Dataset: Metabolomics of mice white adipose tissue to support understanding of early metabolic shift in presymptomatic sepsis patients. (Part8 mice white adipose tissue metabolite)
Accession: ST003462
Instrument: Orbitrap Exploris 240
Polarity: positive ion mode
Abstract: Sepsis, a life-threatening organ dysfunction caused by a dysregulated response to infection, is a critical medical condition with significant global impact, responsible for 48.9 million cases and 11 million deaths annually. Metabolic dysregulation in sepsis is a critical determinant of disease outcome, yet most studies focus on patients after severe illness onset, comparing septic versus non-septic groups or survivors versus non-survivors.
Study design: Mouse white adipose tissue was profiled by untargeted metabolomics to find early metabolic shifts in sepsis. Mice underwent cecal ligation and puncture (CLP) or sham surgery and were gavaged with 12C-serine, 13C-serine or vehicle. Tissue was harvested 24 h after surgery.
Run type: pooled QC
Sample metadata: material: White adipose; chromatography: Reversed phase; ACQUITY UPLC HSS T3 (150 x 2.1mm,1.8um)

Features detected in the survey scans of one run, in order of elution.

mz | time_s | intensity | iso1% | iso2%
98.079 | 620 | 7.5e4 | - | -
544.340 | 621 | 3.4e5 | 29 | -
286.274 | 621 | 1.0e5 | - | -
491.309 | 621 | 9.2e4 | - | -
446.801 | 621 | 7.7e4 | - | -
624.236 | 621 | 7.3e4 | - | -
370.295 | 621 | 1.8e5 | - | -
399.272 | 621 | 8.7e4 | - | -
518.812 | 621 | 7.5e4 | - | -
414.321 | 622 | 1.1e5 | - | -
113.096 | 622 | 9.2e4 | - | -
257.247 | 623 | 8.1e4 | - | -
193.159 | 623 | 7.8e4 | - | -
109.065 | 623 | 8.0e4 | - | -
318.264 | 623 | 7.6e4 | - | -
520.340 | 624 | 5.7e5 | 22 | -
253.143 | 624 | 7.8e4 | - | -
513.322 | 625 | 1.3e5 | - | -
458.348 | 625 | 9.5e4 | - | -
502.374 | 625 | 9.5e4 | - | -
463.342 | 625 | 8.9e4 | - | -
256.300 | 625 | 8.3e4 | - | -
467.301 | 625 | 8.0e4 | - | -
343.296 | 626 | 7.0e4 | - | -
313.310 | 627 | 8.0e4 | - | -
300.290 | 627 | 7.3e4 | - | -
135.117 | 627 | 8.9e4 | - | -
371.101 | 628 | 8.7e5 | 28 | 18
364.342 | 628 | 5.8e5 | 22 | -
471.236 | 628 | 5.1e5 | 21 | -
444.299 | 628 | 4.0e5 | - | -
449.254 | 628 | 3.3e5 | 23 | -
487.210 | 628 | 2.4e5 | - | -
347.316 | 628 | 2.0e5 | - | -
403.127 | 628 | 2.0e5 | - | -
183.174 | 628 | 7.4e4 | - | -
215.126 | 628 | 7.1e4 | - | -
434.852 | 628 | 7.1e4 | - | -
268.227 | 630 | 7.1e4 | - | -
228.232 | 630 | 4.9e5 | - | -
732.547 | 630 | 1.8e5 | 48 | -
199.126 | 630 | 8.4e4 | - | -
314.268 | 631 | 1.4e5 | - | -
505.390 | 631 | 1.2e5 | 81 | -
137.096 | 631 | 9.3e4 | - | -
455.288 | 631 | 8.6e4 | - | -
136.990 | 631 | 8.0e4 | - | -
532.710 | 631 | 7.8e4 | - | -
579.362 | 631 | 7.2e4 | - | -
477.802 | 631 | 7.1e4 | - | -
354.270 | 632 | 9.4e4 | - | -
528.767 | 632 | 8.4e4 | - | -
315.253 | 632 | 7.6e4 | - | -
689.524 | 632 | 1.0e5 | - | -
229.143 | 632 | 8.1e4 | - | -
645.498 | 633 | 1.3e5 | - | -
297.279 | 634 | 8.6e4 | - | -
716.437 | 634 | 7.5e4 | - | -
279.232 | 634 | 1.7e5 | - | -
535.335 | 634 | 9.0e4 | - | -
565.855 | 634 | 8.4e4 | - | -
213.185 | 634 | 8.2e4 | - | -
600.468 | 635 | 4.5e5 | - | -
408.368 | 636 | 7.0e5 | 31 | -
379.238 | 636 | 6.5e5 | 26 | -
250.086 | 636 | 4.2e5 | 24 | -
515.262 | 636 | 4.0e5 | 24 | -
493.281 | 636 | 3.3e5 | 32 | -
384.193 | 636 | 1.8e5 | - | -
531.236 | 636 | 1.2e5 | - | -
391.342 | 636 | 1.2e5 | - | -
413.324 | 636 | 1.0e5 | - | -
328.321 | 636 | 8.5e4 | - | -
457.400 | 636 | 7.7e4 | - | -
327.078 | 636 | 7.6e4 | - | -
223.206 | 636 | 7.4e4 | - | -
321.206 | 636 | 7.1e4 | - | -
362.211 | 636 | 2.3e5 | - | -
546.355 | 636 | 1.4e5 | - | -
237.221 | 637 | 8.2e4 | - | -
512.416 | 638 | 5.7e5 | - | -
441.330 | 638 | 9.8e4 | - | -
187.133 | 638 | 9.6e4 | - | -
99.080 | 638 | 8.4e4 | - | -
309.241 | 638 | 8.3e4 | - | -
361.306 | 638 | 7.6e4 | - | -
399.347 | 638 | 7.5e4 | - | -
369.384 | 638 | 7.2e4 | - | -
210.110 | 638 | 7.1e4 | - | -
303.253 | 638 | 8.8e5 | - | -
172.133 | 638 | 8.0e5 | 9 | -
188.128 | 638 | 2.5e5 | - | -
341.209 | 638 | 1.6e5 | - | -
469.393 | 638 | 1.5e5 | - | -
135.080 | 638 | 1.1e5 | - | -
352.246 | 638 | 1.1e5 | - | -
771.978 | 638 | 9.4e4 | - | -
142.123 | 638 | 7.4e4 | - | -
285.242 | 639 | 7.5e5 | 17 | -
194.115 | 639 | 6.0e5 | - | -
173.117 | 639 | 2.4e5 | - | -
320.279 | 639 | 1.2e5 | - | -
193.143 | 639 | 8.0e4 | - | -
153.127 | 639 | 7.8e4 | - | -
89.085 | 639 | 7.6e4 | - | -
424.363 | 640 | 3.4e5 | - | -
211.206 | 640 | 8.8e4 | - | -
67.054 | 640 | 8.5e4 | - | -
97.101 | 640 | 8.1e4 | - | -
291.195 | 640 | 7.5e4 | - | -
197.117 | 640 | 7.4e4 | - | -
150.112 | 640 | 7.1e4 | - | -
749.464 | 640 | 1.8e5 | 75 | -
760.464 | 640 | 1.4e5 | - | -
521.829 | 640 | 9.4e4 | - | -
631.393 | 640 | 7.8e4 | - | -
323.916 | 640 | 7.1e4 | - | -
776.573 | 641 | 1.1e5 | - | -
363.311 | 641 | 9.6e4 | - | -
183.138 | 641 | 9.2e4 | - | -
89.964 | 641 | 7.2e4 | - | -
139.075 | 642 | 8.4e4 | - | -
557.348 | 642 | 7.2e4 | - | -
727.450 | 642 | 2.3e5 | 64 | -
732.547 | 642 | 2.0e5 | 43 | -
261.221 | 643 | 1.8e5 | - | -
225.185 | 643 | 7.2e4 | - | -
532.351 | 644 | 8.2e5 | 27 | -
705.437 | 644 | 2.8e5 | 100 | -
688.521 | 644 | 2.6e5 | 40 | -
401.337 | 644 | 2.1e5 | - | -
559.289 | 644 | 1.5e5 | - | -
457.350 | 644 | 1.4e5 | - | -
619.527 | 644 | 8.8e4 | - | -
300.290 | 644 | 7.7e4 | - | -
246.178 | 644 | 7.5e4 | - | -
172.170 | 644 | 7.1e4 | - | -
601.374 | 644 | 8.2e4 | - | -
495.224 | 644 | 7.9e4 | - | -
127.075 | 644 | 7.8e4 | - | -
644.494 | 646 | 3.8e5 | - | -
115.039 | 646 | 1.3e5 | - | -
143.070 | 646 | 7.3e4 | - | -
683.424 | 646 | 4.5e5 | 75 | -
601.472 | 646 | 1.5e5 | - | -
661.411 | 647 | 5.2e5 | 84 | -
507.793 | 647 | 9.0e4 | - | -
89.964 | 647 | 7.2e4 | - | -
556.442 | 648 | 5.7e5 | 32 | -
115.039 | 648 | 1.3e5 | - | -
529.382 | 648 | 8.5e4 | - | -
213.160 | 648 | 7.7e4 | - | -
639.398 | 649 | 5.4e5 | 92 | -
483.377 | 649 | 1.3e5 | - | -
369.428 | 649 | 1.1e5 | - | -
139.112 | 649 | 8.1e4 | - | -
84.044 | 649 | 7.9e4 | - | -
319.284 | 649 | 7.6e4 | - | -
213.185 | 649 | 7.2e4 | - | -
576.378 | 650 | 3.8e5 | 28 | -
513.418 | 650 | 1.7e5 | - | -
504.389 | 650 | 1.2e5 | - | -
144.983 | 650 | 9.5e4 | - | -
496.421 | 650 | 8.7e5 | 28 | -
507.368 | 650 | 1.4e5 | - | -
617.385 | 651 | 7.7e5 | 76 | -
481.817 | 651 | 8.2e4 | - | -
192.008 | 651 | 7.6e4 | - | -
468.389 | 652 | 4.7e5 | - | -
804.489 | 652 | 1.5e5 | - | -
565.855 | 652 | 9.8e4 | - | -
199.126 | 652 | 7.2e4 | - | -
183.174 | 652 | 7.1e4 | - | -
336.326 | 652 | 3.2e5 | 29 | -
485.356 | 652 | 1.8e5 | - | -
684.297 | 652 | 1.2e5 | - | -
701.409 | 652 | 1.1e5 | - | -
153.127 | 652 | 8.9e4 | - | -
359.243 | 652 | 8.0e4 | - | -
446.802 | 652 | 7.7e4 | - | -
154.123 | 652 | 7.3e4 | - | -
653.406 | 652 | 7.1e4 | - | -
87.083 | 653 | 2.2e5 | - | -
503.887 | 653 | 1.6e5 | - | -
323.916 | 653 | 8.6e4 | - | -
564.359 | 653 | 7.8e4 | - | -
336.311 | 653 | 7.7e4 | - | -
658.510 | 653 | 7.5e4 | - | -
684.203 | 653 | 7.3e4 | - | -
193.970 | 653 | 7.2e4 | - | -
368.425 | 654 | 3.3e5 | - | -
463.343 | 654 | 2.3e5 | 38 | -
99.080 | 654 | 8.6e4 | - | -
580.416 | 654 | 7.5e4 | - | -
358.308 | 654 | 1.1e5 | - | -
363.310 | 654 | 7.6e4 | - | -
557.348 | 654 | 7.3e4 | - | -
106.086 | 654 | 7.3e4 | - | -
441.330 | 655 | 1.9e5 | - | -
291.232 | 655 | 9.7e4 | - | -
